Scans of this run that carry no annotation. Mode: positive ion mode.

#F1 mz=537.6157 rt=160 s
++++ above 60% of base peak: 453.063, 162.059 | +++ 25-60%: 282.031, 208.064, 190.054 | ++ 5-25%: 472.075, 471.073, 454.066, 300.042, 283.035, 264.021, 246.011, 209.068, 163.063 | + below 5%: 455.067, 236.043, 191.057

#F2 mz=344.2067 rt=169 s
++++ above 60% of base peak: 147.116, 130.090, 129.107, 86.102, 84.087 | +++ 25-60%: 328.009, 300.014, 282.034, 262.143, 201.128, 186.126, 152.075, 141.107, 136.080, 127.092, 110.076 | ++ 5-25%: 162.060, 72.086

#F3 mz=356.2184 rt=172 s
++++ above 60% of base peak: 356.220, 110.076 | +++ 25-60%: 310.215, 156.082, 136.079, 86.102 | ++ 5-25%: 183.114, 182.133, 162.060, 147.117, 138.095, 130.091, 129.107, 120.085, 95.065, 84.087, 72.087, 70.073

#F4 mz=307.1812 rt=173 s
++++ above 60% of base peak: 112.091, 70.071 | +++ 25-60%: 307.178, 221.050, 203.036, 147.118, 137.064, 130.092, 129.106, 110.076, 86.102, 84.086 | ++ 5-25%: 305.157, 272.173, 244.169, 175.122, 120.085, 72.087

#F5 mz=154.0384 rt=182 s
++++ above 60% of base peak: 129.062, 128.054 | +++ 25-60%: 146.065, 132.049, 130.071 | ++ 5-25%: 144.047, 133.058, 119.055, 104.055, 102.053 | + below 5%: 147.066, 145.057, 143.031, 131.073, 118.070, 117.062, 109.975, 107.057

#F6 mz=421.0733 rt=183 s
++++ above 60% of base peak: 266.037 | +++ 25-60%: 248.026 | ++ 5-25%: 421.075, 284.048, 267.041, 249.030, 240.058, 238.042, 230.046, 230.017, 222.047, 220.033, 214.053, 204.038, 186.026, 146.064, 136.080, 120.085

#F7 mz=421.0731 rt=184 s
++++ above 60% of base peak: 266.037 | +++ 25-60%: 248.027 | ++ 5-25%: 421.073, 339.229, 284.047, 267.040, 240.057, 238.042, 230.015, 222.048, 220.032, 214.051, 204.037, 146.065, 136.080, 129.107, 120.087, 86.102

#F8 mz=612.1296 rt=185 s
++++ above 60% of base peak: 421.073, 266.037 | +++ 25-60%: 439.085, 248.026 | ++ 5-25%: 440.085, 422.076, 418.130, 392.148, 284.049, 267.038, 249.125, 230.014, 201.126, 146.065, 136.080, 120.085, 110.074, 86.102

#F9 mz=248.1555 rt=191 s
++++ above 60% of base peak: 225.095, 155.123 | +++ 25-60%: 112.117 | ++ 5-25%: 238.041, 229.207, 226.099, 210.072, 207.085, 182.077, 179.089, 131.054, 120.062, 119.054, 113.076, 107.054, 103.058, 91.060, 84.086

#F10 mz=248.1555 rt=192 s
++++ above 60% of base peak: 225.095 | +++ 25-60%: 155.122 | ++ 5-25%: 226.098, 223.032, 210.072, 182.076, 179.089, 131.054, 129.144, 120.061, 119.054, 113.075, 112.117, 107.054, 104.066, 103.059, 91.060, 84.086

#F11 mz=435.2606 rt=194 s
++++ above 60% of base peak: 227.106, 199.112, 185.169, 86.102 | +++ 25-60%: 329.185, 318.180, 303.111, 215.141, 204.138, 129.107, 120.084, 72.087, 70.072 | ++ 5-25%: 431.263, 301.154, 147.117, 136.079, 130.091

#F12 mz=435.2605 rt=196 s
++++ above 60% of base peak: 303.115, 227.106, 185.169, 86.102 | +++ 25-60%: 285.104, 204.139, 199.111, 147.117, 136.080, 129.108, 120.086 | ++ 5-25%: 318.179, 215.141, 169.101, 130.090, 110.076, 84.087, 70.071

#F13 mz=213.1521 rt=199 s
++++ above 60% of base peak: 135.121 | +++ 25-60%: 93.075 | ++ 5-25%: 149.136, 136.125, 133.106, 107.090, 105.075, 105.050, 97.070, 91.059, 79.059 | + below 5%: 153.132, 95.053

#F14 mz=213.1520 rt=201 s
++++ above 60% of base peak: 135.121 | +++ 25-60%: 93.075 | ++ 5-25%: 151.117, 136.124, 133.106, 109.069, 107.091, 105.075, 105.049, 95.054, 91.060, 79.061 | + below 5%: 159.121, 153.131, 149.136, 135.095, 83.054, 81.075

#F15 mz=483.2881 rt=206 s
++++ above 60% of base peak: 481.262, 187.149, 136.080, 86.102 | +++ 25-60%: 314.138, 296.126, 294.186, 213.091, 185.096, 169.138, 147.117, 129.107, 120.086, 110.076, 70.072 | ++ 5-25%: 442.304, 246.184, 156.080

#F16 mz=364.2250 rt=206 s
++++ above 60% of base peak: 120.085 | +++ 25-60%: 171.153, 166.090, 129.107, 110.075, 86.101, 72.086 | ++ 5-25%: 203.125, 199.149, 173.133, 158.105, 149.065, 147.117, 136.081, 130.091, 121.087, 84.087, 70.071

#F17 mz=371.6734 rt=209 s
++++ above 60% of base peak: 217.137, 120.085, 110.076, 86.102 | +++ 25-60%: 215.143, 153.070 | ++ 5-25%: 245.128, 243.137, 218.140, 197.130, 143.123, 136.080, 130.090, 129.108, 111.061, 84.088, 84.050, 70.072

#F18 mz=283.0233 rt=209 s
++++ above 60% of base peak: 152.020 | ++ 5-25%: 156.016, 153.024, 132.016, 108.048, 92.055, 86.010

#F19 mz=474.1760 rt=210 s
++++ above 60% of base peak: 474.176 | +++ 25-60%: 206.121 | ++ 5-25%: 472.282, 455.256, 236.131, 137.064, 86.102 | + below 5%: 472.156, 324.232, 307.205, 306.219, 277.197, 250.149, 235.148, 207.124, 120.086, 107.054, 72.086

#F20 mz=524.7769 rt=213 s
++++ above 60% of base peak: 136.081, 129.107, 120.085, 86.102 | +++ 25-60%: 435.277, 244.097, 201.128, 200.142, 197.132, 175.124, 157.138, 157.103, 110.076, 72.086 | ++ 5-25%: 233.167, 187.148, 156.079, 70.072

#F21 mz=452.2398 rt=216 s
++++ above 60% of base peak: 146.086 | +++ 25-60%: 100.080, 86.102 | ++ 5-25%: 427.086, 377.179, 365.140, 347.131, 259.169, 239.178, 213.165, 180.105, 166.089, 147.117, 147.088, 136.081, 130.089, 120.086, 110.077

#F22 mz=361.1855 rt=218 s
++++ above 60% of base peak: 361.186, 289.165 | +++ 25-60%: 86.102 | ++ 5-25%: 290.169, 137.064, 136.079, 120.087, 110.077, 87.105 | + below 5%: 359.164, 271.095, 239.075, 159.122, 153.107, 129.108, 107.053, 84.052, 72.086

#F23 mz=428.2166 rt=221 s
++++ above 60% of base peak: 216.127, 120.085 | +++ 25-60%: 273.127, 217.134, 159.070, 110.077, 86.102 | ++ 5-25%: 426.252, 298.218, 250.149, 245.134, 201.129, 147.117, 136.081, 130.091, 129.106, 84.089, 72.087

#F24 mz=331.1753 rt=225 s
++++ above 60% of base peak: 331.176, 259.155 | ++ 5-25%: 260.158 | + below 5%: 120.084

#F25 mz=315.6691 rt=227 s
++++ above 60% of base peak: 263.083, 245.073 | +++ 25-60%: 227.063, 120.085, 116.075, 107.053 | ++ 5-25%: 313.163, 264.091, 246.075, 229.130, 227.117, 210.091, 209.053, 189.045, 171.038, 166.100, 86.101, 70.071

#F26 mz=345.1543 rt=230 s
++++ above 60% of base peak: 345.154, 273.134 | ++ 5-25%: 327.103, 287.149, 274.138, 215.127, 173.134, 157.106, 147.121, 120.084, 119.090, 110.076, 86.101, 84.088, 72.086 | + below 5%: 309.095, 146.120, 136.083

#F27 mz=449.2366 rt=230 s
++++ above 60% of base peak: 449.237, 377.217 | ++ 5-25%: 378.219, 308.115, 216.106, 180.106, 170.065, 164.076, 159.096, 147.119, 136.080, 132.086, 130.070, 120.085, 116.076, 110.076, 86.102 | + below 5%: 72.088

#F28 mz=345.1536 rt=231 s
++++ above 60% of base peak: 345.154, 273.134 | ++ 5-25%: 309.091, 299.104, 287.149, 281.095, 274.133, 251.085, 215.128, 173.135, 159.122, 147.119, 136.079, 120.085, 110.076, 107.053, 86.103, 70.071

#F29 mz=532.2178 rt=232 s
++++ above 60% of base peak: 532.218 | ++ 5-25%: 263.143, 245.154, 227.180, 199.184, 130.091, 120.085, 86.102 | + below 5%: 502.234, 381.218, 201.126, 173.133, 159.098, 156.081, 155.085, 136.080, 116.075, 110.077

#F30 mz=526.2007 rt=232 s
++++ above 60% of base peak: 526.201 | ++ 5-25%: 227.180, 218.106, 199.184, 136.080, 120.086, 110.076, 86.102 | + below 5%: 523.279, 381.216, 302.150, 201.127, 180.105, 173.132, 155.086, 147.117, 130.092, 129.108

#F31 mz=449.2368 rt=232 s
++++ above 60% of base peak: 449.237, 377.217 | +++ 25-60%: 120.086 | ++ 5-25%: 378.221, 308.117, 216.107, 201.129, 180.105, 170.066, 166.090, 159.098, 157.138, 143.123, 136.082, 132.085, 130.068, 110.075, 86.102

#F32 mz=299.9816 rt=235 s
++++ above 60% of base peak: 243.998, 235.003, 225.988 | +++ 25-60%: 281.008, 207.978, 193.976, 189.967, 177.016 | ++ 5-25%: 283.976, 244.999, 236.998, 236.005, 226.991, 203.031, 178.019 | + below 5%: 262.010, 195.974, 194.980

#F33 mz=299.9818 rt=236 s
++++ above 60% of base peak: 243.999, 235.003, 225.988 | +++ 25-60%: 281.008, 207.978, 193.977, 189.968, 177.016 | ++ 5-25%: 262.010, 245.001, 237.000, 236.006, 226.992, 203.032, 196.010 | + below 5%: 283.975, 245.997, 178.016

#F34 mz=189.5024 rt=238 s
++++ above 60% of base peak: 177.014, 173.003 | +++ 25-60%: 176.008, 164.021, 163.998 | ++ 5-25%: 187.001, 178.019, 177.993, 154.993, 125.011, 97.017

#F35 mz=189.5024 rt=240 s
++++ above 60% of base peak: 177.016, 173.002, 164.021 | +++ 25-60%: 163.998 | ++ 5-25%: 176.007, 154.991, 125.011, 97.015

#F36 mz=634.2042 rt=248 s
++++ above 60% of base peak: 536.237 | +++ 25-60%: 537.240 | ++ 5-25%: 554.247, 538.239, 535.225, 534.222 | + below 5%: 552.232, 522.248, 518.227

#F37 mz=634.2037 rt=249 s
++++ above 60% of base peak: 536.237 | +++ 25-60%: 537.240 | ++ 5-25%: 554.247, 538.239, 534.221 | + below 5%: 535.225, 522.245, 518.227

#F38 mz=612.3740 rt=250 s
++++ above 60% of base peak: 467.241, 466.236, 462.268 | +++ 25-60%: 591.321, 536.238, 468.249, 463.273, 337.256 | ++ 5-25%: 592.323, 480.278, 393.241, 359.161, 344.176, 343.168, 242.155, 185.132, 157.138, 148.008

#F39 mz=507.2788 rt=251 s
++++ above 60% of base peak: 507.278 | +++ 25-60%: 435.258 | ++ 5-25%: 436.262, 382.258, 221.156, 126.027, 120.085 | + below 5%: 500.212, 383.265, 381.281, 377.211, 279.141, 203.147, 175.152, 147.119, 133.105, 109.106, 86.102

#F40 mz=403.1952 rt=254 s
++++ above 60% of base peak: 403.196, 331.175 | ++ 5-25%: 345.193, 332.179, 273.170 | + below 5%: 120.085

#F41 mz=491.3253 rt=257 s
++++ above 60% of base peak: 213.162, 185.169, 184.077 | +++ 25-60%: 279.176, 233.168, 120.085, 86.102 | ++ 5-25%: 367.183, 280.175, 227.180, 214.167, 199.183, 186.171, 180.105, 166.091, 116.074, 105.076, 72.087

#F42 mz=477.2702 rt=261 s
++++ above 60% of base peak: 477.269, 405.249 | ++ 5-25%: 406.252, 369.194, 351.186 | + below 5%: 352.190, 333.179, 247.089, 229.077, 120.085

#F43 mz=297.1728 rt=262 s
++++ above 60% of base peak: 285.164 | +++ 25-60%: 225.142, 212.134, 211.125, 124.079, 110.065 | ++ 5-25%: 286.167, 283.147, 271.147, 270.139, 269.133, 180.106, 164.075, 136.080, 126.095, 125.088, 120.085, 83.091

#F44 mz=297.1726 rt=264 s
++++ above 60% of base peak: 285.161 | +++ 25-60%: 283.145, 269.131, 225.143, 211.124, 164.075, 136.079, 125.085, 124.079 | ++ 5-25%: 286.166, 271.148, 270.135, 212.132, 180.108, 126.096, 110.062, 96.086, 83.092

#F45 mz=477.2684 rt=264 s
++++ above 60% of base peak: 477.268, 405.247 | ++ 5-25%: 475.264, 462.268, 433.157, 406.251, 369.196, 352.191, 351.185, 337.253, 333.177, 329.152, 301.159, 287.201, 247.091, 180.106, 126.026, 120.085

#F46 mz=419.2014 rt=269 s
++++ above 60% of base peak: 419.200, 417.210, 345.191 | +++ 25-60%: 347.177, 307.146, 273.170, 249.104 | ++ 5-25%: 417.337, 403.251, 348.178, 346.196, 295.146, 294.141, 289.134, 284.071, 274.177, 209.074, 159.122

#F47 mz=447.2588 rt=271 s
++++ above 60% of base peak: 447.258, 375.238 | ++ 5-25%: 376.242, 156.081 | + below 5%: 445.259, 369.199, 351.188, 293.218, 253.195, 140.111, 124.080, 110.076

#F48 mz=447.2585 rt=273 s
++++ above 60% of base peak: 447.259, 375.238 | ++ 5-25%: 376.241 | + below 5%: 445.256, 351.188, 156.083, 110.076

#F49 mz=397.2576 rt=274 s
++++ above 60% of base peak: 397.257, 395.244 | +++ 25-60%: 377.228 | ++ 5-25%: 395.200, 379.245, 377.286, 346.087, 344.259, 201.094, 165.094, 159.121, 145.105, 145.066, 131.075, 121.104, 120.086, 110.076, 86.100

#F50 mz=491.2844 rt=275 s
++++ above 60% of base peak: 491.285, 419.264 | ++ 5-25%: 489.322, 420.267, 387.206, 369.197, 351.187, 247.087, 233.169 | + below 5%: 421.269, 367.182, 352.191, 333.177, 229.084, 180.107, 120.085, 116.075, 86.102

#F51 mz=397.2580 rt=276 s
++++ above 60% of base peak: 397.257, 395.244 | ++ 5-25%: 395.179, 379.250, 377.234, 364.292, 346.272, 346.086, 203.147, 175.082, 159.122, 147.083, 145.104, 133.103, 121.106, 119.092, 110.077, 95.091

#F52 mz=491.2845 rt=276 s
++++ above 60% of base peak: 491.285, 419.264 | ++ 5-25%: 489.320, 420.268, 369.200, 351.186 | + below 5%: 421.272, 233.169, 180.107, 120.086

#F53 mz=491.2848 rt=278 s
++++ above 60% of base peak: 491.284, 419.263 | ++ 5-25%: 489.320, 420.268, 369.199, 369.148, 368.139, 367.131, 351.188, 204.067, 180.106 | + below 5%: 433.274, 349.171, 287.168, 233.168, 190.055, 133.105, 120.085

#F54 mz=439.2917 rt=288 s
++++ above 60% of base peak: 131.074 | +++ 25-60%: 277.182, 123.050, 103.081 | ++ 5-25%: 437.258, 419.248, 382.321, 278.188, 254.203, 249.192, 231.117, 211.149, 179.037, 173.136, 158.101, 137.064, 133.105, 85.034

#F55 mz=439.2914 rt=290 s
++++ above 60% of base peak: 131.075 | +++ 25-60%: 137.064, 103.080 | ++ 5-25%: 437.291, 382.320, 351.086, 308.070, 277.183, 254.201, 253.197, 161.139, 151.077, 145.106, 132.078, 123.050, 109.108, 107.089, 85.033

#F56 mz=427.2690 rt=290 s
++++ above 60% of base peak: 427.269 | ++ 5-25%: 425.244, 371.263, 228.052, 159.120, 145.107, 137.065 | + below 5%: 371.211, 355.269, 353.249, 308.065, 213.167, 157.105, 147.122, 133.105, 123.121, 109.107, 95.092

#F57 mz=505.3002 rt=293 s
++++ above 60% of base peak: 505.300, 433.279 | ++ 5-25%: 434.282, 355.265 | + below 5%: 503.331, 435.284, 373.277

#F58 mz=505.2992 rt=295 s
++++ above 60% of base peak: 505.300 | +++ 25-60%: 433.278 | ++ 5-25%: 434.284, 355.264 | + below 5%: 503.325, 502.300, 447.290, 373.278, 356.268, 175.152, 149.100, 133.105

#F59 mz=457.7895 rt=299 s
++++ above 60% of base peak: 389.254 | ++ 5-25%: 447.241, 445.206, 431.267, 429.234, 390.257, 387.239, 355.264, 351.187, 161.139, 159.122, 149.101, 145.106, 133.105, 131.077 | + below 5%: 449.284, 356.272, 147.121

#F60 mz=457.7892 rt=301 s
++++ above 60% of base peak: 389.254 | ++ 5-25%: 447.244, 431.263, 429.233, 390.257, 387.236, 356.268, 355.267, 351.187, 333.181, 191.148, 189.132, 161.137, 159.121, 149.100, 135.123 | + below 5%: 456.265, 131.074

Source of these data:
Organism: Mus musculus
Mass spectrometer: impact
Treatment: uninfected control
Infection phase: post
Time: day 49 post-infection
Extract: 50% methanol
Material: feces
Method: LC-MS C18 positive ESI, maXis Impact
Health: healthy
Latitude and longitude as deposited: 32.84 N, 117.26 W
